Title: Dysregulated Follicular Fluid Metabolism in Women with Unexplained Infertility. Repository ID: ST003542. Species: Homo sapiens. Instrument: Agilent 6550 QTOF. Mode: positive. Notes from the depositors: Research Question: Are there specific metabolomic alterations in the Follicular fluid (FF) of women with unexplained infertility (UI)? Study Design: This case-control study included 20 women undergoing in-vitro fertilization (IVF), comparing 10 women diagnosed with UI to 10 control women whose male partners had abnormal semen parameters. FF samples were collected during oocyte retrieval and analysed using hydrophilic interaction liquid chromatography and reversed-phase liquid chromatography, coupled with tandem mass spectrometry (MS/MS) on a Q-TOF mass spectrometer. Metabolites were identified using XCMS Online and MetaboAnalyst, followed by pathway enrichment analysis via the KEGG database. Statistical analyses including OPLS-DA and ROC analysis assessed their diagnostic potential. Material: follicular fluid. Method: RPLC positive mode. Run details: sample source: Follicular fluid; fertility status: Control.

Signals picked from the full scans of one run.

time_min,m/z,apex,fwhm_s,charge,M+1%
21.06,150.0737,5.2e2,16,-,-
21.06,223.0885,4.6e2,34,-,-
21.06,170.0474,4.6e2,11,-,-
21.06,259.1113,4.5e2,52,-,-
21.06,200.9966,4.0e2,7,-,-
21.06,241.9529,4.0e2,83,-,-
21.06,244.8660,3.8e2,16,-,-
21.06,238.0958,3.5e2,17,-,-
21.06,126.0897,3.5e2,24,-,-
21.06,214.0121,3.2e2,22,-,-
21.06,223.0554,2.7e2,12,-,-
21.10,239.0275,8.3e2,29,-,-
21.10,164.9266,7.8e2,68,-,-
21.10,207.1346,5.9e2,94,-,-
21.10,219.0951,4.6e2,29,-,-
21.10,105.0320,4.3e2,14,-,-
21.10,190.1224,4.2e2,23,-,-
21.10,238.1005,3.4e2,12,-,-
21.12,189.0184,1.0e3,12,-,-
21.12,159.0654,6.5e2,16,-,-
21.12,175.9930,5.6e2,83,-,-
21.12,203.0478,5.5e2,13,-,-
21.12,131.0117,3.9e2,20,-,-
21.12,218.1030,3.8e2,22,-,-
21.12,256.9702,3.7e2,27,-,-
21.12,147.9453,2.8e2,8,-,-
21.18,231.0814,6.9e2,13,-,-
21.18,101.0324,5.0e2,19,-,-
21.18,174.9513,4.7e2,27,-,-
21.18,128.1412,3.6e2,34,-,-
21.18,370.3505,3.4e2,25,-,-
21.18,282.2757,3.1e2,24,-,-
21.20,124.0835,7.1e2,98,-,-
21.20,157.9715,6.2e2,46,-,-
21.20,169.0516,6.0e2,14,-,-
21.20,215.0836,6.0e2,12,-,-
21.20,132.8995,5.1e2,20,-,-
21.20,163.1094,4.8e2,25,-,-
21.20,297.2386,4.7e2,47,-,-
21.20,343.9628,4.7e2,32,-,-
21.20,281.0904,4.1e2,11,-,-
21.20,211.1291,3.7e2,14,-,-
21.20,216.0613,3.6e2,23,-,-
21.20,110.0337,3.5e2,13,-,-
21.20,225.1080,3.4e2,16,-,-
21.20,362.6970,3.1e2,20,-,-
21.20,106.0842,3.1e2,24,-,-
21.20,320.8956,3.1e2,16,-,-
21.21,141.0370,8.6e2,16,-,-
21.21,136.0381,6.5e2,37,-,-
21.21,131.9835,4.8e2,13,-,-
21.21,166.0833,4.7e2,21,-,-
21.23,171.9792,6.4e2,24,-,-
21.23,149.9405,5.0e2,73,-,-
21.23,136.9285,4.6e2,35,-,-
21.23,357.0560,4.2e2,41,-,-
21.25,211.0851,6.3e2,28,-,-
21.25,128.5737,4.7e2,15,-,-
21.25,148.0004,3.6e2,13,-,-
21.25,482.6312,3.2e2,15,-,-
21.25,149.9444,2.9e2,10,-,-
21.25,438.8330,2.4e2,15,-,-
21.26,102.0533,6.3e2,23,-,-
21.26,189.0654,4.4e2,21,-,-
21.26,313.2702,3.5e2,5,-,-
21.26,279.0739,3.5e2,31,-,-
21.28,172.0027,1.6e3,62,-,-
21.28,165.0517,1.2e3,80,-,-
21.28,157.0499,7.9e2,23,-,-
21.28,143.9571,4.5e2,8,-,-
21.28,231.0261,4.2e2,25,-,-
21.28,139.0154,2.7e2,10,-,-
21.30,120.0476,1.1e3,15,-,-
21.30,192.9283,8.8e2,9,-,-
21.30,153.0621,6.7e2,11,-,-
21.30,256.8167,5.7e2,96,-,-
21.30,267.0761,5.2e2,55,-,-
21.30,252.1051,5.1e2,72,-,-
21.30,107.0251,4.4e2,12,-,-
21.30,370.7111,3.2e2,15,-,-
21.30,160.9725,3.2e2,12,-,-
21.31,147.0520,1.5e3,58,-,-
21.31,171.0581,9.2e2,70,-,-
21.31,216.0598,5.8e2,25,-,-
21.31,134.0782,4.5e2,39,-,-
21.31,160.0919,4.5e2,26,-,-
21.31,255.1015,3.7e2,15,-,-
21.31,241.9524,3.6e2,9,-,-
21.31,257.2634,3.4e2,15,-,-
21.31,147.9801,3.2e2,9,-,-
21.31,269.0595,2.9e2,14,-,-
21.37,148.0934,6.6e2,33,-,-
21.37,193.0460,6.3e2,82,-,-
21.37,236.0673,5.4e2,24,-,-
21.37,131.0117,4.9e2,9,-,-
21.37,215.0140,3.4e2,12,-,-
21.37,204.0627,3.2e2,8,-,-
21.39,140.0671,1.0e3,24,-,-
21.39,251.0864,4.7e2,66,-,-
21.39,128.9605,4.3e2,14,-,-
21.39,165.1245,4.2e2,28,-,-
21.39,229.0670,4.2e2,11,-,-
21.39,255.2279,3.9e2,24,-,-
21.39,362.6949,3.6e2,17,-,-
21.41,106.0636,7.9e2,30,-,-
21.41,116.9713,4.0e2,8,-,-
21.41,275.9765,4.0e2,12,-,-
21.41,194.8557,3.8e2,46,-,-
21.41,594.5266,2.9e2,12,-,-
21.41,254.0830,2.6e2,12,-,-
21.42,101.0585,6.2e2,11,-,-
21.42,163.1099,4.8e2,10,-,-
21.42,101.0230,4.5e2,8,-,-
21.42,102.9464,4.1e2,48,-,-
21.42,478.6123,3.7e2,51,-,-
21.42,144.0408,3.4e2,10,-,-
21.44,259.0376,5.7e2,16,-,-
21.44,165.0611,5.7e2,11,-,-
21.44,133.0606,5.1e2,19,-,-
21.44,207.0601,4.5e2,20,-,-
21.44,277.9735,4.1e2,36,-,-
21.44,119.5485,3.9e2,63,-,-
21.44,536.5682,2.9e2,15,-,-
21.46,146.0792,1.0e3,57,-,-
21.46,141.0367,9.1e2,9,-,-
21.46,134.0589,7.1e2,11,-,-
21.46,116.0083,4.1e2,17,-,-
21.46,297.9978,3.7e2,10,-,-
21.46,143.9573,3.5e2,13,-,-
21.47,161.0564,9.5e2,13,-,-
21.47,158.1155,5.0e2,23,-,-
21.47,243.0800,4.0e2,23,-,-
21.47,238.0965,3.4e2,15,-,-
21.49,147.0491,1.1e3,10,-,-
21.49,153.0660,7.5e2,18,-,-
21.49,100.5309,6.8e2,10,-,-
21.49,229.0641,6.3e2,47,-,-
21.49,235.0703,5.9e2,55,-,-
21.49,160.0010,4.2e2,16,-,-
21.49,177.1243,4.2e2,53,-,-
21.49,221.1491,4.1e2,42,-,-
21.51,117.0691,5.3e2,13,-,-
21.51,141.0892,4.8e2,14,-,-
21.51,225.1086,4.3e2,37,-,-
21.51,194.8385,4.3e2,11,-,-
21.51,301.9627,4.3e2,47,-,-
21.51,206.0985,3.9e2,56,-,-
21.51,154.0829,3.7e2,19,-,-
21.51,345.0195,3.2e2,11,-,-
21.51,510.8317,3.1e2,9,-,-
21.56,199.0895,9.8e2,32,-,-
21.56,203.0451,9.2e2,10,-,-
21.56,101.0789,7.3e2,11,-,-
21.56,158.0185,6.2e2,20,-,-
21.56,227.0723,3.9e2,11,-,-
21.56,100.9543,3.9e2,18,-,-
21.56,138.9611,3.3e2,13,-,-
21.56,230.0968,3.1e2,7,-,-
21.58,115.0845,8.4e2,6,-,-
21.58,212.0665,4.7e2,26,-,-
21.58,111.9667,4.6e2,13,-,-
21.58,312.3216,4.2e2,24,-,-
21.58,147.9810,3.9e2,7,-,-
21.58,241.0479,3.7e2,8,-,-
21.60,134.0583,6.1e2,4,-,-
21.60,211.0855,6.0e2,11,-,-
21.60,201.0009,5.9e2,36,-,-
21.60,214.0499,3.4e2,5,-,-
21.61,157.0498,8.0e2,23,-,-
21.61,195.0974,6.0e2,19,-,-
21.61,170.0463,4.7e2,11,-,-
21.61,293.2403,3.9e2,16,-,-
21.61,128.1048,3.3e2,8,-,-
21.63,259.0519,8.4e2,53,-,-
21.63,165.0544,8.2e2,12,-,-
21.63,126.0543,8.1e2,8,-,-
21.63,178.0638,6.9e2,11,-,-
21.63,120.1006,6.6e2,4,-,-
21.63,101.0310,5.7e2,15,-,-
21.63,107.0243,5.7e2,14,-,-
21.63,149.1297,4.7e2,19,-,-
21.63,148.0938,4.7e2,23,-,-
21.63,262.9260,4.6e2,25,-,-
21.63,223.1285,4.2e2,61,-,-
21.63,357.0558,4.1e2,17,-,-
21.63,652.4839,2.7e2,13,-,-
21.65,120.0477,9.1e2,25,-,-
21.65,167.0679,6.4e2,57,-,-
21.65,135.9670,4.9e2,112,-,-
21.65,131.9846,4.4e2,16,-,-
21.65,135.0104,3.4e2,8,-,-
21.65,122.0230,3.3e2,21,-,-
21.66,175.0874,5.7e2,27,-,-
21.66,161.0103,5.6e2,39,-,-
21.66,205.0808,4.7e2,14,-,-
21.66,285.0542,3.1e2,15,-,-
21.66,231.0250,2.9e2,6,-,-
21.68,120.0850,6.6e2,9,-,-
21.68,256.0437,5.5e2,44,-,-
21.68,168.0636,5.4e2,9,-,-
